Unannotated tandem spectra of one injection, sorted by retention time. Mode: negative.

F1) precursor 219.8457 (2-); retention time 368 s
219.846|1.00
160.842|0.13
202.887|0.02
129.867|0.02
201.835|0.02
184.876|0.01
201.880|0.01

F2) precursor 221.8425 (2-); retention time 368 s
221.843|1.00
162.839|0.19
203.832|0.02
176.837|0.02
204.884|0.01
202.887|0.01

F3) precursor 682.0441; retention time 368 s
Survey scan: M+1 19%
453.034|1.00
682.043|0.59
213.014|0.43
143.011|0.21
650.055|0.11
301.705|0.08
60.921|0.08
60.918|0.07
239.011|0.06
92.995|0.05
627.423|0.05
204.102|0.05
609.023|0.04
401.325|0.04

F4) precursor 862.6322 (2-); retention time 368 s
218.671|1.00
213.015|0.75
218.697|0.74
60.580|0.49
124.841|0.42
610.265|0.42
133.916|0.41
144.642|0.40
82.462|0.40
666.431|0.39
99.944|0.35
102.929|0.34
150.737|0.34
69.902|0.34
91.564|0.33

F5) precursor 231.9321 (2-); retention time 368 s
127.869|1.00
175.941|0.65
99.925|0.62
187.942|0.41
143.951|0.36
186.935|0.36
116.928|0.33
115.920|0.30
100.933|0.29
159.860|0.27
129.936|0.26
142.944|0.23
181.898|0.22
218.673|0.22
84.937|0.14
144.923|0.14
204.885|0.10
128.877|0.10

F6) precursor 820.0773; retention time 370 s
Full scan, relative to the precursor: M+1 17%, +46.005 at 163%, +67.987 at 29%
215.806|1.00
820.073|0.86
215.833|0.42
711.187|0.14
464.976|0.13
695.521|0.13

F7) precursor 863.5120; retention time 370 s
215.783|1.00
213.014|0.26
224.953|0.11
218.970|0.10
321.137|0.10
467.367|0.10
73.042|0.09

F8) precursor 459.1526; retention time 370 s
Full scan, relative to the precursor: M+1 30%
245.091|1.00
459.153|0.28

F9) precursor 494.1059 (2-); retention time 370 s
215.553|1.00
222.850|0.78
458.131|0.50
220.854|0.34
204.839|0.16
60.793|0.15
494.103|0.14
456.132|0.11
202.886|0.10
60.790|0.09
204.883|0.08
98.358|0.08
97.521|0.08
51.876|0.08
116.142|0.07
227.343|0.07
100.742|0.06

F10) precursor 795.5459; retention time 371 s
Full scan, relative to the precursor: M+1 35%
281.250|1.00
795.541|0.42
60.922|0.19
702.174|0.16
441.824|0.11
621.824|0.10
466.197|0.10

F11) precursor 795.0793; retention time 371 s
281.249|1.00
795.078|0.47
585.788|0.16
64.023|0.14
139.860|0.11

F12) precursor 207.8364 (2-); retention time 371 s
127.869|1.00
125.872|0.54
162.839|0.43
163.846|0.40
159.860|0.27
157.862|0.13
207.838|0.05

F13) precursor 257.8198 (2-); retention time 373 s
221.843|1.00
219.846|0.46

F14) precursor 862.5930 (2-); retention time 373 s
218.165|1.00
213.015|0.32
60.600|0.24
236.240|0.18
886.841|0.17
123.230|0.17
81.280|0.17
62.850|0.16
84.631|0.16
80.533|0.15
95.992|0.15
61.437|0.14

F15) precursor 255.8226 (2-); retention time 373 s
219.846|1.00

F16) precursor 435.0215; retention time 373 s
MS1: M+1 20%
435.024|1.00
347.012|0.02
415.016|0.02
301.709|0.02
327.005|0.02
60.930|0.01
395.002|0.01
367.018|0.01
374.990|0.01
60.927|0.01
391.460|0.01
73.058|0.01
265.907|0.01

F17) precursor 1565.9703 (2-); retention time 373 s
710.806|1.00
269.246|0.40
118.172|0.40
551.576|0.38
453.295|0.35

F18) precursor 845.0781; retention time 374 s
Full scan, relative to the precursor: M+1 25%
60.922|1.00
845.078|0.94
701.654|0.48
590.613|0.43
199.211|0.38
336.788|0.38
628.471|0.37
168.061|0.35

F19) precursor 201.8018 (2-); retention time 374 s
164.836|1.00
201.802|0.83
166.833|0.30
159.894|0.10
219.845|0.09
141.868|0.07

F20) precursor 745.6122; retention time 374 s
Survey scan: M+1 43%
60.920|1.00
702.118|0.68
313.979|0.45
209.030|0.44
103.919|0.39
178.828|0.35

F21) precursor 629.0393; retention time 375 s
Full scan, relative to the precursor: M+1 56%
629.040|1.00
219.015|0.07
163.183|0.02
267.150|0.02

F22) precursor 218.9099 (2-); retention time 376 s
160.842|1.00
174.990|0.67
201.835|0.39
199.000|0.31
198.982|0.29
178.992|0.23
170.987|0.21
129.866|0.19
190.992|0.15
175.037|0.15
61.987|0.12
202.887|0.11
132.990|0.11
60.930|0.11
154.992|0.10
158.893|0.10
201.879|0.09
127.869|0.09

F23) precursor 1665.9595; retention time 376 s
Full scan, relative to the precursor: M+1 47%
218.746|1.00
218.773|0.50
639.985|0.32
775.220|0.32
685.837|0.31
171.950|0.31
227.289|0.30
130.410|0.29
974.122|0.28

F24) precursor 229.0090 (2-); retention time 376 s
229.010|1.00
80.916|0.31
125.873|0.10
181.897|0.05
209.003|0.05
188.997|0.04
204.884|0.04
99.925|0.03
218.735|0.03
157.863|0.03
100.925|0.03
92.995|0.02
202.888|0.02
246.932|0.02
60.578|0.02
126.881|0.02
181.008|0.02
218.762|0.02

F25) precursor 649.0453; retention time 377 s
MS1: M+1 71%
649.046|1.00
215.186|0.19
435.022|0.19
629.040|0.03
213.014|0.03
301.705|0.03
347.012|0.02
521.023|0.02
387.028|0.02
580.055|0.02
468.761|0.01
321.043|0.01
218.985|0.01

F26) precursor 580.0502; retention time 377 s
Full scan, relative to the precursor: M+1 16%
580.050|1.00
367.036|0.09
560.047|0.02
60.925|0.02
347.030|0.01
559.033|0.01
491.048|0.01
232.831|0.01
474.291|0.01
529.558|0.01
60.922|0.01
79.089|0.01

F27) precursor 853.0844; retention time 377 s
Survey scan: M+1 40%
216.095|1.00
853.091|0.90
314.362|0.13
168.911|0.13
209.136|0.11
213.014|0.11

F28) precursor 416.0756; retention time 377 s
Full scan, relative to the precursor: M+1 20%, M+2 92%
160.842|1.00
416.078|0.32

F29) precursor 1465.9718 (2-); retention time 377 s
709.175|1.00
653.404|0.54
1360.531|0.50
227.954|0.48
123.048|0.48
215.713|0.48
176.268|0.45
674.466|0.45
229.026|0.43

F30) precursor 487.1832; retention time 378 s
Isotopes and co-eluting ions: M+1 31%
259.107|1.00
73.040|0.71
487.183|0.56
173.058|0.09
60.922|0.08
85.040|0.05
60.925|0.04

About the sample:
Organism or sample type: Danio rerio
MS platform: Thermo Q Exactive HF-X Orbitrap
Preparation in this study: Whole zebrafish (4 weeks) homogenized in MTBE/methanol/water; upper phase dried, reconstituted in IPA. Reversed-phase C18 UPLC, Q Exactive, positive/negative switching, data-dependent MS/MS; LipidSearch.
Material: muscle
Method: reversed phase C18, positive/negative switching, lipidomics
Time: 4 weeks
Genotype: tango2 mutant
Sample: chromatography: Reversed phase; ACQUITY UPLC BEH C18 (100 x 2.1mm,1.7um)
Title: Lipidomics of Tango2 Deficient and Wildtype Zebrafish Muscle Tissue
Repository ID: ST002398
